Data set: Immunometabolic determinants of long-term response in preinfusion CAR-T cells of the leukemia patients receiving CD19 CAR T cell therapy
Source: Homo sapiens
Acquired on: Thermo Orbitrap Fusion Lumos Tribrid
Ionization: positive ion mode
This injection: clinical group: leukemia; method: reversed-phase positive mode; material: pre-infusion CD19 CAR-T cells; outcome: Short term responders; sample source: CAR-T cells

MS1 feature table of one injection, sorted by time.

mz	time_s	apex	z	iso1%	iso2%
131.118	361	9.8e5	-	-	-
1051.563	363	1.8e5	-	-	-
331.205	363	3.6e5	-	-	-
1201.282	363	2.2e5	-	-	-
244.227	364	3.1e5	-	-	-
1201.425	364	2.0e5	-	-	-
1121.668	364	1.9e5	-	-	-
1293.689	364	1.8e5	-	-	-
1120.462	365	1.1e6	-	-	-
1050.372	365	9.5e5	-	-	-
1292.607	365	8.9e5	1	15	-
1292.531	365	8.3e5	-	-	-
1050.307	365	8.3e5	-	-	-
1292.301	365	7.8e5	-	-	-
1200.135	365	7.7e5	-	-	-
1200.067	365	7.6e5	2	77	-
1199.992	365	5.6e5	2	112	-
1120.597	365	5.5e5	1	60	-
1292.920	365	5.4e5	1	49	-
1400.238	365	5.3e5	-	-	-
1120.060	365	4.4e5	3	235	-
1292.145	365	4.3e5	-	-	-
1050.121	365	4.0e5	2	112	-
988.822	365	3.2e5	-	-	-
1400.492	365	2.9e5	-	-	-
1119.929	365	2.6e5	-	-	-
1049.995	365	2.4e5	-	-	-
198.148	365	2.2e5	-	-	-
1199.850	365	2.1e5	-	-	-
1399.741	365	1.8e5	3	332	-
1120.328	366	1.3e6	1	22	-
1200.280	366	1.2e6	-	-	-
1120.126	366	1.2e6	-	-	-
1200.350	366	1.2e6	1	21	-
1292.453	366	1.0e6	-	-	-
1120.194	366	1.0e6	-	-	-
1050.496	366	9.4e5	-	-	-
1292.376	366	9.0e5	-	-	-
1200.207	366	8.2e5	1	19	-
1050.435	366	7.3e5	-	-	-
1120.528	366	6.9e5	-	-	-
1050.182	366	6.9e5	-	-	-
1292.762	366	6.5e5	-	-	-
1199.920	366	6.2e5	2	154	-
1050.244	366	5.8e5	1	22	-
1399.987	366	5.1e5	-	-	-
1050.056	366	4.5e5	2	167	-
1201.564	366	4.4e5	-	-	-
1292.997	366	4.3e5	-	-	-
1399.907	366	4.3e5	2	88	-
1292.838	366	3.8e5	-	-	-
1119.993	366	3.7e5	-	-	-
1200.636	366	3.5e5	1	40	-
988.643	366	3.5e5	-	-	-
988.760	366	2.8e5	-	-	-
988.464	366	2.6e5	-	-	-
1399.820	366	2.5e5	2	143	-
1199.208	366	2.3e5	-	-	-
1197.066	366	2.2e5	-	-	-
1121.728	366	2.2e5	-	-	-
1292.065	366	2.1e5	1	97	-
1053.775	366	2.1e5	-	-	-
253.143	366	1.8e5	-	-	-
1292.684	366	6.6e5	-	-	-
1120.660	366	4.8e5	-	-	-
1120.794	366	4.4e5	1	23	-
1200.705	366	4.3e5	1	32	-
1400.574	366	2.7e5	-	-	-
1119.130	366	2.4e5	-	-	-
184.205	367	8.7e5	1	12	-
146.153	367	3.4e5	-	-	-
203.212	367	3.3e5	-	-	-
988.701	367	2.9e5	-	-	-
878.479	367	2.4e5	-	-	-
1119.327	367	1.8e5	-	-	-
1027.352	368	1.7e5	-	-	-
141.091	368	1.7e5	-	-	-
169.086	370	5.6e5	-	-	-
246.133	370	3.6e5	-	-	-
229.107	370	2.9e5	-	-	-
123.055	371	1.1e6	-	-	-
239.126	373	2.1e5	-	-	-
167.013	373	3.4e5	-	-	-
183.078	373	1.9e5	-	-	-
313.181	375	2.5e5	-	-	-
131.118	376	8.6e5	-	-	-
295.152	376	4.2e5	1	14	-
233.079	376	1.9e5	-	-	-
1121.932	377	2.9e5	-	-	-
1122.043	377	2.8e5	-	-	-
1122.378	377	2.7e5	-	-	-
1009.940	377	2.6e5	-	-	-
918.492	377	2.4e5	-	-	-
1010.040	377	2.4e5	-	-	-
918.127	377	2.4e5	-	-	-
1010.140	377	2.3e5	-	-	-
918.310	377	2.3e5	-	-	-
1009.841	377	1.8e5	2	123	-
766.261	378	3.2e5	-	-	-
918.401	378	2.4e5	-	-	-
1122.265	378	2.3e5	-	-	-
893.468	378	3.0e5	-	-	-
766.118	378	2.7e5	-	-	-
171.149	379	4.0e5	-	-	-
765.974	379	3.5e5	-	-	-
918.219	379	2.6e5	-	-	-
766.404	379	1.9e5	-	-	-
893.803	379	1.8e5	-	-	-
178.284	380	1.8e5	-	-	-
123.055	382	1.1e6	-	-	-
388.227	383	2.6e5	1	24	-
311.165	383	9.2e5	-	-	-
1030.170	384	5.9e5	3	127	-
271.172	386	1.2e6	-	-	-
327.178	387	2.6e5	-	-	-
318.191	388	2.8e5	-	-	-
253.162	388	6.1e5	-	-	-
237.110	388	1.9e5	-	-	-
230.175	389	4.2e5	-	-	-
252.157	389	4.1e5	-	-	-
212.164	389	8.5e5	1	14	-
1319.510	390	3.1e5	-	-	-
1319.844	390	3.5e5	-	-	-
311.147	390	2.5e5	-	-	-
1320.181	390	2.4e5	-	-	-
1319.345	390	1.9e5	3	202	-
332.225	393	1.8e5	-	-	-
131.118	393	8.0e5	-	-	-
1222.197	393	2.3e5	-	-	-
1222.484	393	2.1e5	-	-	-
1069.675	393	2.1e5	-	-	-
1222.340	393	2.0e5	-	-	-
1222.054	393	1.7e5	-	-	-
1222.629	394	2.0e5	-	-	-
283.173	395	1.7e5	-	-	-
122.096	395	1.3e6	-	-	-
131.118	397	7.6e5	-	-	-
216.196	397	3.1e5	-	-	-
257.222	397	2.5e5	-	-	-
279.204	397	1.8e5	-	-	-
288.181	399	2.0e5	-	-	-
270.160	400	3.4e5	-	-	-
131.118	401	8.1e5	-	-	-
262.238	401	3.0e5	-	-	-
251.146	401	5.6e5	1	16	-
311.147	402	3.8e5	1	16	-
136.022	402	2.0e5	-	-	-
131.118	403	7.1e5	-	-	-
309.149	403	5.2e5	-	-	-
155.107	405	6.1e5	1	10	-
327.196	406	3.3e5	-	-	-
295.152	407	2.2e5	-	-	-
131.118	409	7.5e5	-	-	-
131.118	412	7.7e5	-	-	-
327.160	412	3.8e5	-	-	-
180.175	412	3.6e5	-	-	-
198.185	412	6.2e5	-	-	-
177.127	412	1.8e5	-	-	-
195.138	413	1.2e6	1	13	-
137.096	413	3.1e5	1	12	-
213.149	413	3.1e5	1	16	-
230.175	413	2.6e5	-	-	-
257.057	416	1.1e6	1	12	-
279.039	416	6.0e5	-	-	-
274.084	416	4.6e5	1	11	-
159.080	416	4.5e5	1	15	-
131.118	416	7.1e5	-	-	-
334.186	416	2.3e5	-	-	-
415.202	418	5.4e5	1	27	-
131.118	419	7.1e5	-	-	-
124.087	419	5.6e5	-	-	-
341.194	419	3.0e5	-	-	-
140.082	419	1.8e5	-	-	-
214.180	420	3.5e5	-	-	-
253.105	420	1.9e5	-	-	-
284.961	424	2.5e5	-	-	-
286.958	424	2.4e5	-	-	-
327.142	424	3.7e5	1	15	-
322.186	425	2.5e5	-	-	-
131.118	425	7.4e5	-	-	-
123.080	425	7.3e5	1	10	-
339.196	425	3.6e5	-	-	-
200.237	426	4.5e5	-	-	-
513.267	427	3.3e5	1	20	-
508.312	427	1.8e5	1	30	-
369.189	428	1.8e5	-	-	-
383.175	429	2.6e5	-	-	-
214.253	430	7.6e5	-	-	-
329.214	430	7.3e5	1	20	-
302.196	430	2.3e5	-	-	-
131.118	431	6.8e5	-	-	-
1049.075	431	8.6e5	1	14	-
1048.824	431	6.5e5	2	103	-
1049.576	431	4.7e5	-	-	-
261.110	431	4.0e5	-	-	-
1048.573	431	2.7e5	-	-	-
200.237	432	6.6e5	1	14	-
227.128	432	3.1e5	-	-	-
301.285	432	6.5e5	1	22	-
358.228	432	5.7e5	1	19	-
240.232	432	3.1e5	-	-	-
385.183	432	2.0e5	-	-	-
311.146	434	2.6e5	-	-	-
288.253	437	1.7e5	-	-	-
272.258	438	4.3e5	-	-	-
254.248	438	1.9e5	-	-	-
200.237	440	6.4e5	1	16	-
288.290	441	4.7e5	1	19	-
242.284	441	2.2e5	-	-	-
192.138	442	2.3e5	-	-	-
297.186	443	1.1e6	-	-	-
131.118	443	6.1e5	-	-	-
214.253	445	3.9e5	-	-	-
250.178	445	1.3e6	-	-	-
372.243	445	7.0e5	1	25	-
211.169	445	2.4e5	-	-	-
193.159	445	2.1e5	-	-	-
175.148	446	1.8e5	-	-	-
288.290	446	6.3e5	1	17	-
298.189	446	1.8e5	-	-	-
279.093	446	1.8e5	-	-	-
111.020	447	3.5e5	-	-	-
269.211	447	5.2e5	1	19	-
343.188	447	5.0e5	-	-	-
309.204	447	4.7e5	1	18	-
116.053	448	8.9e5	-	-	-
227.146	448	3.5e5	-	-	-
251.201	448	2.5e5	1	22	-
241.108	449	2.2e5	-	-	-
123.055	450	9.1e5	-	-	-
527.283	450	7.7e5	1	25	-
522.328	450	5.1e5	1	29	-
365.278	450	2.9e5	-	-	-
399.236	450	2.1e5	-	-	-
240.232	451	1.1e6	1	16	-
423.289	451	2.4e5	-	-	-
299.204	451	1.3e6	1	17	-
263.183	451	9.0e5	-	-	-
318.191	452	2.4e5	-	-	-
139.988	452	5.7e5	-	-	-
111.020	452	4.4e5	-	-	-
225.196	453	7.3e5	1	14	-
113.964	453	6.5e5	-	-	-
223.064	453	6.3e5	-	-	-
321.186	453	4.1e5	-	-	-
255.161	454	2.0e5	-	-	-
237.167	454	3.3e5	-	-	-
254.212	454	2.5e5	-	-	-
253.180	454	2.5e5	-	-	-
123.055	455	8.6e5	-	-	-
538.164	456	2.3e5	-	-	-
225.149	456	2.2e5	-	-	-
346.223	456	2.2e5	-	-	-
123.055	458	9.2e5	-	-	-
113.964	458	9.0e5	-	-	-
139.988	458	6.1e5	-	-	-
111.020	458	5.4e5	-	-	-
296.173	458	3.8e5	-	-	-
309.186	459	5.3e5	1	19	-
163.148	459	2.7e5	-	-	-
251.183	460	9.5e5	-	-	-
139.988	460	5.9e5	-	-	-
302.306	460	1.0e6	1	20	-
432.238	461	7.9e5	1	29	-
267.123	461	4.9e5	-	-	-
105.070	461	4.2e5	-	-	-
425.136	461	3.5e5	1	25	-
121.065	461	3.2e5	-	-	-
445.234	461	2.9e5	1	36	-
172.169	461	2.8e5	-	-	-
460.270	461	2.3e5	1	35	-
369.170	461	2.0e5	-	-	-
418.223	461	1.8e5	-	-	-
258.279	462	2.3e5	-	-	-
318.300	462	2.1e5	-	-	-
141.959	462	5.0e5	-	-	-
415.212	463	7.2e5	1	31	-
437.194	463	4.6e5	1	26	-
307.188	463	2.8e5	-	-	-
265.104	464	2.7e5	-	-	-
470.259	464	2.7e5	1	42	-
267.196	466	4.9e5	1	20	-
116.053	466	7.1e5	-	-	-
226.123	466	6.5e5	-	-	-
273.188	466	5.3e5	-	-	-
139.988	467	6.8e5	-	-	-
124.052	467	1.0e6	-	-	-
272.258	467	2.8e5	-	-	-
708.417	467	2.6e5	1	41	-
149.023	468	6.1e5	-	-	-
541.299	468	5.1e5	1	26	-
536.343	468	3.9e5	-	-	-
177.055	468	3.0e5	-	-	-
620.364	468	1.9e5	-	-	-
501.306	468	1.7e5	-	-	-
113.964	468	9.6e5	-	-	-
116.053	468	6.9e5	-	-	-
316.321	468	5.8e5	1	21	-
123.080	469	4.7e5	-	-	-
313.181	469	3.1e5	-	-	-
213.131	469	2.5e5	-	-	-
282.279	470	6.3e5	1	22	-
300.290	470	3.6e5	-	-	-
111.020	470	6.2e5	-	-	-
378.212	470	1.8e5	-	-	-
421.318	471	1.1e6	1	24	-
419.302	471	5.1e5	1	33	-
437.194	471	3.7e5	-	-	-
768.540	471	3.5e5	-	-	-
434.313	471	3.3e5	-	-	-
432.238	471	3.2e5	1	36	-
119.085	471	2.8e5	-	-	-
292.202	471	2.4e5	-	-	-
316.321	473	3.6e5	-	-	-
178.285	473	4.6e5	-	-	-
311.186	474	1.2e6	1	19	-
339.345	474	8.6e5	-	-	-
327.008	474	7.7e5	1	13	102
237.185	474	7.7e5	1	18	-
255.195	474	6.2e5	1	21	-
333.167	474	4.3e5	-	-	-
209.117	474	2.6e5	-	-	-
237.112	474	1.9e5	-	-	-
331.002	474	2.4e5	-	-	-
256.300	475	7.5e5	1	19	-
258.279	475	2.8e5	-	-	-
362.218	475	6.5e5	1	18	-
172.170	475	1.7e5	-	-	-
409.257	475	1.7e5	1	31	-
139.988	476	9.1e5	-	-	-
401.217	476	8.4e5	1	23	-
423.199	476	6.3e5	1	24	-
453.189	476	2.7e5	1	28	-
502.293	476	1.7e5	-	-	-
116.052	477	7.2e5	-	-	-
113.964	478	1.1e6	-	-	-
124.052	478	1.0e6	-	-	-
123.055	479	7.8e5	-	-	-
141.959	479	7.0e5	-	-	-
346.223	480	1.7e5	-	-	-
111.020	480	8.6e5	-	-	-
283.190	481	2.6e5	-	-	-
113.964	481	1.2e6	-	-	-
116.052	481	7.3e5	-	-	-
385.347	482	4.3e5	1	26	-
325.181	482	2.2e5	-	-	-
285.094	482	2.2e5	-	-	-
367.336	482	1.8e5	-	-	-
297.243	484	1.3e6	1	21	-
337.235	484	7.2e5	1	25	-
378.212	484	4.2e5	-	-	-
107.085	484	3.3e5	-	-	-
448.218	484	3.2e5	-	-	-
605.551	484	2.8e5	-	-	-
133.063	484	1.8e5	-	-	-
446.254	484	1.4e6	1	32	-
113.964	484	1.2e6	-	-	-
397.201	484	1.0e6	1	34	-
124.052	484	9.4e5	-	-	-
404.220	484	6.7e5	1	21	-
330.337	484	6.0e5	-	-	-
279.232	484	5.8e5	-	-	-
483.249	484	3.3e5	1	28	-
117.070	484	3.0e5	-	-	-
445.246	484	2.1e5	-	-	-
115.054	484	2.0e5	-	-	-
202.089	484	1.8e5	-	-	-
139.988	485	1.2e6	-	-	-
846.442	485	1.0e6	1	56	-
295.118	485	9.3e5	1	15	-
118.065	485	6.8e5	-	-	-
178.283	485	5.8e5	-	-	-
722.432	485	4.9e5	1	38	-
823.380	485	3.3e5	-	-	-
727.387	485	2.5e5	1	46	-
851.398	485	2.5e5	1	45	-
132.081	485	1.8e5	-	-	-
425.149	485	1.8e5	-	-	-
103.802	485	1.7e5	-	-	-
269.211	485	2.4e5	-	-	-
115.964	485	2.2e5	-	-	-
285.188	486	2.8e5	-	-	-
235.133	487	4.0e5	-	-	-
295.191	487	2.5e5	-	-	-
272.222	487	2.0e5	-	-	-
139.988	488	9.1e5	-	-	-
250.119	488	2.7e5	-	-	-
427.267	488	1.7e5	-	-	-
802.663	489	3.4e5	-	-	-
642.666	489	2.0e5	-	-	-
515.322	489	2.1e5	-	-	-
550.359	489	2.1e5	-	-	-
555.314	489	2.1e5	-	-	-
431.068	489	1.9e5	1	37	-
485.238	490	1.8e5	-	-	-
628.184	490	7.6e5	1	29	-
371.327	491	5.7e5	1	23	-
378.212	491	3.1e5	-	-	-
383.168	491	1.7e5	-	-	-
139.988	492	1.2e6	-	-	-
